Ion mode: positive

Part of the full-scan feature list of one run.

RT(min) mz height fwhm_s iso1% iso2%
15.13 608.568 3.7e1 5 - -
15.13 588.502 3.0e1 10 - -
15.13 616.528 3.0e1 5 - -
15.13 647.576 1.6e1 6 - -
15.14 115.969 6.3e1 21 - -
15.14 606.542 4.0e1 6 - -
15.14 552.516 3.8e1 5 - -
15.14 632.567 3.4e1 9 - -
15.14 554.393 3.1e1 11 - -
15.14 638.608 2.5e1 3 - -
15.14 542.156 2.5e1 4 - -
15.14 570.467 1.9e1 5 - -
15.14 190.000 1.8e1 5 - -
15.15 142.990 4.1e1 7 - -
15.15 540.511 3.6e1 11 - -
15.15 604.538 3.0e1 4 - -
15.15 453.753 2.9e1 4 - -
15.15 498.462 2.5e1 6 - -
15.15 581.556 1.5e1 8 - -
15.15 580.543 4.6e1 12 - -
15.15 561.478 2.2e1 11 - -
15.15 539.504 2.1e1 7 - -
15.16 101.512 3.9e1 14 - -
15.16 765.434 3.6e1 7 - -
15.16 530.430 1.4e1 7 - -
15.17 140.997 8.0e1 6 - -
15.17 144.984 5.2e1 18 - -
15.17 554.526 3.3e1 4 - -
15.17 674.604 2.1e1 7 - -
15.17 167.985 2.0e1 4 - -
15.17 670.569 1.8e1 4 - -
15.17 101.965 1.5e1 7 - -
15.17 977.477 1.5e1 5 - -
15.18 165.992 4.9e1 24 - -
15.18 604.531 3.7e1 4 - -
15.18 101.018 3.1e1 3 - -
15.18 549.477 2.0e1 4 - -
15.18 137.967 1.8e1 10 - -
15.18 647.588 1.5e1 4 - -
15.19 110.022 4.7e1 33 - -
